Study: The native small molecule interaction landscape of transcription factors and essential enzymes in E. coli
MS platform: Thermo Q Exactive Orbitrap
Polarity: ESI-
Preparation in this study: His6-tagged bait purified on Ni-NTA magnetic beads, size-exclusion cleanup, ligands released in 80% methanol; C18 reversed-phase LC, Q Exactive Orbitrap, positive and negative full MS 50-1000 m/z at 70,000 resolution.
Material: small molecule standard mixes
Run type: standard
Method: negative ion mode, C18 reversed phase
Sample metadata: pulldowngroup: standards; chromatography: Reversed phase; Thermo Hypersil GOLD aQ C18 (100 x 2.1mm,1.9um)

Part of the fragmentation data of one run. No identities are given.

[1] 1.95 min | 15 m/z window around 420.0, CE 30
strong (>30%): 51.35 52.61 76.23 85.56 91.76 95.56 131.81 174.95 358.85 418.81

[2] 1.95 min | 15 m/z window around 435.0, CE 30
strong (>30%): 55.08 56.61 93.48 96.00 107.10 130.06 181.35 198.44 310.87

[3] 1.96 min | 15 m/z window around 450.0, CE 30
strong (>30%): 50.81 51.96 52.55 72.06 79.66 87.00 105.01 111.51 304.21 436.81 439.80

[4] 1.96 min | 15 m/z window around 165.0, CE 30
strong (>30%): 90.97 102.99 104.99 118.96 130.98 132.98 150.94 152.97 154.95
medium (5-30%): 94.98 134.96 146.96 148.96 164.94

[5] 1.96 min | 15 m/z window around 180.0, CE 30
strong (>30%): 118.96 146.96 154.95
medium (5-30%): 90.97 150.94 155.95 164.94 168.95 168.96 172.96 174.95 178.93
weak (<5%): 156.94

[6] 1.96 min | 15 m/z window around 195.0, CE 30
strong (>30%): 90.97 104.99 148.96 150.94 164.94 168.95 176.93 178.93 178.95
medium (5-30%): 74.99 118.96 176.95 190.92 194.91

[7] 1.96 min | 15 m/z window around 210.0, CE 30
strong (>30%): 180.96
medium (5-30%): 118.96 134.96 144.01 152.97 162.95 164.94 176.96 178.95 181.97 182.96 192.93 194.93 204.03

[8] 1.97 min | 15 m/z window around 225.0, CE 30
strong (>30%): 196.94
medium (5-30%): 118.96 150.94 164.94 168.95 178.93 192.93 197.94 210.90 224.91 224.94
weak (<5%): 94.98 204.95

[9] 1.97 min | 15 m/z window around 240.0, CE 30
strong (>30%): 118.96 146.96 164.94 176.96 178.95 192.93 194.93 196.94 204.95 206.95 210.90 212.94 222.93 224.91

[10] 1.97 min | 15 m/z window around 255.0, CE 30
strong (>30%): 118.96 146.96 210.90 220.93 238.90
medium (5-30%): 102.99 130.98 164.94 174.96 192.93 224.91 232.95 248.92 252.90

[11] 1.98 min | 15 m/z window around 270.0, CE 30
strong (>30%): 118.96 121.03 146.96 174.95
medium (5-30%): 132.98 137.02 164.94 190.92 192.93 220.93 224.91 248.92 252.90 256.89

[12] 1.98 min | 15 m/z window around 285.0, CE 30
strong (>30%): 146.96 174.96 215.03 230.06 274.05
medium (5-30%): 118.97 130.98 134.04 158.98 171.04 216.04 236.91 280.90 285.08

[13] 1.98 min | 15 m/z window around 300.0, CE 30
strong (>30%): 146.96 174.95
medium (5-30%): 118.96 183.01 190.92 214.93 220.93 224.91 250.92 264.90 278.92 299.10
weak (<5%): 252.90 256.89

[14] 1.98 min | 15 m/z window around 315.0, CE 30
strong (>30%): 108.02 123.01 123.04 124.02 183.01 190.92 236.91 256.07 257.08 298.87 313.11
medium (5-30%): 224.05 288.88 302.88

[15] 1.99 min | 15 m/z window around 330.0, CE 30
strong (>30%): 77.96 204.98 206.98 285.01 287.01 306.91
medium (5-30%): 159.03 190.92 238.91 274.89 278.92 292.91 302.89 326.87

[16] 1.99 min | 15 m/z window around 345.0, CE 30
strong (>30%): 53.05 75.59 79.51 91.76 100.01 106.16 115.76 131.36 180.96 190.92 208.22 238.91 290.94 310.92

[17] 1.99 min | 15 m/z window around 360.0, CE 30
strong (>30%): 70.68 83.69 93.70 111.91 120.90 121.62 238.91 278.92 293.54 298.87 326.90 349.65 356.86 358.84

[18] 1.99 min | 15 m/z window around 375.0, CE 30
strong (>30%): 89.10 91.76 145.61 167.57 168.45 175.08 219.42 221.23 236.91 266.90 280.22 294.90 322.89 358.84

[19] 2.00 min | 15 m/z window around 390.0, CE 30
strong (>30%): 53.82 88.48 101.74 127.96 138.83 146.07 146.96 154.04 216.04 273.23 319.51 358.84 385.13

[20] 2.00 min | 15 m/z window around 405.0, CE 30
strong (>30%): 62.53 103.02 106.06 112.45 115.10 131.26 146.96 174.96 229.57 276.92 300.00 327.68 398.83 400.20

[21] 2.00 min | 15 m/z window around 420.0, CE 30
strong (>30%): 54.53 61.04 79.05 91.42 96.81 103.69 123.37 194.38 369.85

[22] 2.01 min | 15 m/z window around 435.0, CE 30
strong (>30%): 57.03 70.73 73.79 77.18 90.28 120.40 126.31 146.96 174.95 194.97 198.28 208.39 220.09 342.17

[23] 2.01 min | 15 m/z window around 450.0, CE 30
strong (>30%): 66.66 102.76 141.45 190.01 207.08 268.39 418.44

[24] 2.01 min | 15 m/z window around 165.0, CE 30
strong (>30%): 90.97 102.99 104.99 118.96 130.98 132.98 146.96 150.94 152.97 154.95
medium (5-30%): 76.97 94.98 134.96 148.96

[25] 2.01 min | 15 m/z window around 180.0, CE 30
strong (>30%): 118.96 146.96 154.95
medium (5-30%): 90.97 150.94 155.95 164.94 168.95 168.96 172.96 174.95 178.93
weak (<5%): 156.94

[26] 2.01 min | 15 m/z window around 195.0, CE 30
strong (>30%): 90.97 150.94 164.94 168.95 176.93 178.93
medium (5-30%): 74.99 104.99 118.96 148.96 152.97 176.96 178.95 190.92

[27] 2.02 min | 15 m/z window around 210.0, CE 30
strong (>30%): 180.96
medium (5-30%): 118.96 134.96 144.01 152.97 162.95 164.94 176.96 178.95 181.97 182.96 192.93 194.93 204.03

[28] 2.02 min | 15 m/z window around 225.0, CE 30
strong (>30%): 178.93 196.94
medium (5-30%): 118.96 150.94 164.94 168.95 176.96 192.93 204.95 210.90 224.91 224.94
weak (<5%): 146.96 197.94

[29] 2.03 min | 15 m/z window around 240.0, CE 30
strong (>30%): 102.99 118.96 132.98 146.96 164.94 176.96 192.93 194.93 196.94 204.95 206.95 210.90 212.94 224.91

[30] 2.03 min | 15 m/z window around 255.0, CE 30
strong (>30%): 118.96 146.96 192.93 210.90 220.93 238.90
medium (5-30%): 102.99 130.98 164.94 174.95 204.95 224.91 232.95 255.23
